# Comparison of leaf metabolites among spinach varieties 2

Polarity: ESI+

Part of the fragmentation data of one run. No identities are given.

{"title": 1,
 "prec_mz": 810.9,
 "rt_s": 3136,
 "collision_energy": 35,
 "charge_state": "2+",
 "peakList": [[1222.6, 44], [1221.5, 62], [1166.7, 21], [1165.6, 95], [1164.5, 161], [1066.6, 44], [1065.5, 70], [994.4, 40], [801.8, 26], [794.1, 29], [793.1, 71], [788.6, 97], [787.8, 79], [737.4, 97], [736.5, 1000], [728.0, 72], [722.5, 122], [680.5, 235], [679.9, 257], [666.1, 133], [456.2, 23], [308.3, 25]]}

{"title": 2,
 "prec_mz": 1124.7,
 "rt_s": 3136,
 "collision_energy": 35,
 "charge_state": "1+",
 "peakList": [[1106.7, 274], [1105.7, 166], [1096.7, 33], [1095.7, 26], [1066.6, 1000], [1065.7, 791], [1038.7, 35], [1037.7, 28], [995.7, 69], [994.6, 70]]}

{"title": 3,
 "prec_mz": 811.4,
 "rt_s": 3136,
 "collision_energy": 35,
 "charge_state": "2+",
 "peakList": [[1222.7, 71], [1221.7, 91], [1166.6, 66], [1165.6, 156], [1164.6, 189], [1066.4, 71], [1065.5, 77], [994.5, 50], [801.7, 94], [793.7, 111], [789.1, 64], [788.1, 214], [738.0, 73], [737.0, 1000], [736.4, 529], [727.9, 62], [723.5, 52], [722.7, 154], [680.9, 120], [680.1, 644], [666.7, 131], [665.9, 74]]}

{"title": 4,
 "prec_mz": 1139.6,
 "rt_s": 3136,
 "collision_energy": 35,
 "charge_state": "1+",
 "peakList": [[1121.6, 369], [1111.6, 24], [1082.6, 23], [1081.6, 1000], [1053.6, 30], [1010.6, 49]]}

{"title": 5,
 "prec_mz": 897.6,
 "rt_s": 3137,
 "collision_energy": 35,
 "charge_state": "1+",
 "peakList": [[869.6, 159], [862.0, 301], [853.7, 270], [816.9, 620], [796.9, 227], [786.6, 218], [785.5, 188], [784.4, 301], [767.7, 279], [759.0, 455], [756.2, 292], [754.4, 376], [724.4, 187], [671.2, 699], [654.3, 189], [626.9, 322], [613.8, 226], [592.5, 365], [572.5, 458], [558.6, 226], [554.1, 1000], [346.6, 159]]}

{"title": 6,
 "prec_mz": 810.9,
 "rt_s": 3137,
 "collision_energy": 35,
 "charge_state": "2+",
 "peakList": [[1222.6, 75], [1221.5, 118], [1165.6, 135], [1164.6, 232], [1066.5, 58], [1065.5, 136], [994.5, 44], [801.6, 60], [794.0, 56], [793.2, 61], [788.6, 183], [787.9, 130], [737.1, 776], [736.4, 1000], [728.5, 34], [727.6, 68], [722.6, 207], [680.9, 93], [680.1, 696], [666.1, 183], [421.3, 34], [308.3, 40]]}

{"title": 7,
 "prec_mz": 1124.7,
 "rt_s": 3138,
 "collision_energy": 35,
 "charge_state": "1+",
 "peakList": [[1106.7, 240], [1105.7, 225], [1096.6, 41], [1095.7, 39], [1066.6, 958], [1065.7, 1000], [1038.7, 37], [1037.7, 37], [995.7, 76], [994.6, 64], [864.6, 20], [863.5, 28]]}

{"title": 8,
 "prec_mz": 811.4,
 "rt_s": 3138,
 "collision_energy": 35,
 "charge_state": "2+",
 "peakList": [[1222.6, 50], [1221.6, 72], [1166.7, 30], [1165.6, 123], [1164.5, 145], [1066.5, 55], [1065.5, 68], [994.4, 25], [801.7, 47], [793.6, 77], [792.8, 23], [788.6, 115], [787.8, 74], [737.5, 217], [736.7, 1000], [728.1, 35], [722.7, 124], [680.5, 333], [679.9, 204], [666.9, 25], [666.2, 120], [538.2, 24]]}

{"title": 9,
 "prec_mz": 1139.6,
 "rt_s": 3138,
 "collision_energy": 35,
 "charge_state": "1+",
 "peakList": [[1121.6, 341], [1111.7, 40], [1082.7, 22], [1081.6, 1000], [1053.6, 36], [1010.6, 44]]}

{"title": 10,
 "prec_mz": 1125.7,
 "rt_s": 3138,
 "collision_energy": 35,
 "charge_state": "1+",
 "peakList": [[1107.7, 265], [1106.7, 141], [1097.7, 37], [1096.7, 23], [1068.6, 21], [1067.7, 1000], [1066.6, 745], [1039.6, 40], [1038.7, 23], [996.8, 62], [995.7, 61]]}

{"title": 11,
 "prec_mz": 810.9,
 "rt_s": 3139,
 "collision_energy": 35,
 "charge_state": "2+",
 "peakList": [[1222.7, 54], [1221.6, 121], [1166.5, 30], [1165.5, 153], [1164.5, 250], [1066.6, 43], [1065.6, 93], [994.4, 58], [801.7, 75], [793.8, 61], [793.1, 82], [789.1, 34], [788.2, 287], [737.0, 662], [736.3, 1000], [727.7, 77], [722.6, 203], [680.5, 287], [679.9, 474], [667.0, 40], [666.1, 223], [538.2, 32]]}

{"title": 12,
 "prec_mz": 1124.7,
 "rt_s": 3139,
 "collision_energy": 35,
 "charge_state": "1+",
 "peakList": [[1106.7, 256], [1105.7, 223], [1096.7, 35], [1095.7, 34], [1066.6, 1000], [1065.7, 967], [1038.6, 34], [1037.7, 28], [995.6, 74], [994.6, 70], [864.6, 20], [863.5, 30]]}

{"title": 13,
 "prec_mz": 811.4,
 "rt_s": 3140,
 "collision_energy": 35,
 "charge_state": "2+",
 "peakList": [[1222.6, 74], [1221.5, 53], [1166.6, 44], [1165.6, 140], [1164.5, 127], [1066.5, 60], [1065.5, 50], [995.4, 52], [994.5, 31], [801.9, 64], [794.1, 87], [793.3, 61], [788.4, 224], [737.5, 245], [736.7, 1000], [728.5, 57], [723.5, 38], [722.8, 115], [681.1, 115], [680.3, 521], [667.1, 34], [666.2, 145]]}

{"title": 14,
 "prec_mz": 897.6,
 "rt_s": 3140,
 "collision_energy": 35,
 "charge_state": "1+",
 "peakList": [[881.0, 597], [878.8, 1000], [853.4, 248], [852.1, 177], [837.9, 363], [830.1, 407], [823.5, 241], [809.1, 187], [783.7, 584], [739.5, 441], [709.3, 197], [705.4, 199], [685.4, 287], [670.5, 185], [659.2, 350], [654.3, 494], [589.7, 363], [585.4, 184], [557.2, 305], [523.3, 59], [503.3, 445], [301.4, 121]]}

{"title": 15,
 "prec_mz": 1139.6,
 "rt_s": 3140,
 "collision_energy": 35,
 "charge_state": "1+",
 "peakList": [[1121.6, 379], [1111.7, 29], [1082.5, 22], [1081.6, 1000], [1053.8, 24], [1010.6, 36]]}

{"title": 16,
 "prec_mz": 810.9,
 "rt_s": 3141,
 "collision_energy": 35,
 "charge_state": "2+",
 "peakList": [[1222.6, 54], [1221.7, 79], [1165.6, 103], [1164.6, 160], [1066.5, 29], [1065.4, 77], [994.5, 27], [794.1, 33], [793.2, 111], [789.0, 31], [788.0, 175], [737.5, 74], [736.6, 1000], [727.6, 49], [723.5, 27], [722.6, 136], [680.5, 216], [679.8, 349], [671.4, 26], [666.6, 67], [665.9, 69], [308.2, 36]]}

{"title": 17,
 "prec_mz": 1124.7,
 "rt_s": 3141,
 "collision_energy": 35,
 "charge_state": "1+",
 "peakList": [[1106.7, 260], [1105.7, 140], [1096.7, 39], [1095.8, 27], [1066.6, 1000], [1065.7, 594], [1038.7, 38], [995.7, 63], [994.6, 44], [863.7, 23]]}

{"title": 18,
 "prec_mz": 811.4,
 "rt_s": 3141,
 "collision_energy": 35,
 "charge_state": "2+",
 "peakList": [[1222.6, 47], [1221.7, 61], [1166.6, 33], [1165.6, 117], [1164.5, 149], [1066.5, 45], [1065.5, 46], [994.5, 28], [801.8, 75], [794.7, 30], [793.3, 79], [788.7, 92], [787.9, 94], [737.5, 177], [736.7, 1000], [723.6, 27], [722.8, 128], [681.0, 108], [680.2, 460], [667.0, 28], [666.2, 109], [308.2, 31]]}

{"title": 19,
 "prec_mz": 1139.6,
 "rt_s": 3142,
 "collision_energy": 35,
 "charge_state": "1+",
 "peakList": [[1121.6, 367], [1111.6, 26], [1082.6, 24], [1081.6, 1000], [1053.6, 33], [1010.7, 40]]}

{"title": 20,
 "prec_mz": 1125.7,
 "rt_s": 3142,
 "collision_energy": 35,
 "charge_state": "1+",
 "peakList": [[1107.7, 262], [1106.9, 100], [1097.7, 46], [1067.6, 1000], [1066.7, 431], [1065.8, 56], [1039.7, 47], [1038.5, 22], [996.6, 64], [995.7, 36]]}

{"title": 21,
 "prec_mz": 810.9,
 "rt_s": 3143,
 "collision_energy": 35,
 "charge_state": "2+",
 "peakList": [[1222.6, 66], [1221.6, 134], [1166.5, 39], [1165.6, 119], [1164.6, 277], [1066.6, 63], [1065.6, 110], [995.6, 27], [994.5, 68], [801.8, 74], [793.8, 33], [793.2, 100], [788.2, 293], [737.1, 531], [736.4, 1000], [727.7, 42], [722.6, 196], [681.1, 61], [680.1, 737], [666.1, 196], [626.4, 27], [308.2, 31]]}

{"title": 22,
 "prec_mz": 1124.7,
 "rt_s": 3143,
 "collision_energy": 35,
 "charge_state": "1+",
 "peakList": [[1106.7, 247], [1105.7, 225], [1096.7, 39], [1095.7, 35], [1066.7, 1000], [1065.7, 958], [1038.7, 38], [1037.7, 33], [995.7, 74], [994.6, 72], [864.6, 21], [863.5, 30]]}

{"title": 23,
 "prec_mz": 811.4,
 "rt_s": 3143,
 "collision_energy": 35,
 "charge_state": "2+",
 "peakList": [[1222.7, 52], [1221.6, 62], [1166.6, 49], [1165.6, 150], [1164.6, 179], [1066.5, 81], [1065.6, 79], [994.5, 36], [801.8, 73], [794.4, 39], [793.8, 52], [793.2, 37], [789.1, 55], [788.3, 224], [737.1, 1000], [736.3, 473], [723.5, 48], [722.7, 134], [681.0, 147], [680.2, 601], [667.1, 49], [666.2, 166]]}

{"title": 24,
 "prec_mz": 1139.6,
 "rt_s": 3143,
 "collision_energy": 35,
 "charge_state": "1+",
 "peakList": [[1121.6, 428], [1111.7, 38], [1082.5, 29], [1081.6, 1000], [1053.5, 29], [1010.7, 31], [914.6, 21]]}

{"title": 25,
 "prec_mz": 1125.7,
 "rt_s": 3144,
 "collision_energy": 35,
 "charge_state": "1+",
 "peakList": [[1107.7, 271], [1106.6, 151], [1097.7, 39], [1096.6, 23], [1067.6, 1000], [1066.6, 796], [1039.7, 29], [1038.8, 38], [996.6, 74], [995.7, 56]]}

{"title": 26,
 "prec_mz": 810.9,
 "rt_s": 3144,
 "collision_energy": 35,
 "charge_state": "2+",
 "peakList": [[1222.6, 48], [1221.6, 65], [1165.5, 97], [1164.5, 193], [1066.6, 49], [1065.5, 72], [994.5, 29], [801.7, 36], [793.8, 23], [793.2, 84], [788.1, 243], [737.4, 111], [736.6, 1000], [727.8, 55], [723.1, 64], [722.4, 79], [680.9, 37], [680.1, 499], [666.1, 147], [555.3, 23], [538.3, 24], [439.3, 23]]}

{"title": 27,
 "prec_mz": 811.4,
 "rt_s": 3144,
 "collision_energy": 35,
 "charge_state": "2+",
 "peakList": [[1222.7, 84], [1221.5, 71], [1166.7, 49], [1165.6, 234], [1164.5, 116], [1066.5, 53], [1065.6, 57], [801.9, 70], [794.1, 63], [793.3, 44], [789.1, 89], [788.3, 259], [738.0, 59], [737.1, 1000], [736.4, 550], [728.4, 44], [723.6, 51], [722.7, 146], [681.4, 40], [680.3, 737], [666.5, 165], [665.7, 63]]}

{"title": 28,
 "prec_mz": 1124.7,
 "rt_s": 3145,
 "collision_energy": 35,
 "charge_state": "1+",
 "peakList": [[1106.7, 227], [1105.8, 114], [1096.8, 42], [1095.8, 22], [1067.6, 24], [1066.7, 1000], [1065.7, 423], [1038.8, 35], [1037.7, 21], [995.6, 69], [994.6, 50], [864.6, 22], [863.5, 21]]}

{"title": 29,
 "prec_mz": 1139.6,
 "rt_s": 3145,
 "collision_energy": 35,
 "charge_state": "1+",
 "peakList": [[1121.6, 381], [1111.7, 31], [1082.5, 29], [1081.6, 1000], [1053.6, 24], [1010.6, 42]]}

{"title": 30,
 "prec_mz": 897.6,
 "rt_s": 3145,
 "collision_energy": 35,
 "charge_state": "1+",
 "peakList": [[784.5, 600], [777.1, 609], [767.5, 681], [755.6, 206], [740.0, 1000], [715.6, 277], [685.8, 88], [669.2, 182], [655.3, 254], [647.0, 696], [614.8, 349], [609.5, 553], [593.4, 255], [586.2, 251], [529.0, 111], [424.4, 195], [339.4, 302], [259.2, 76]]}
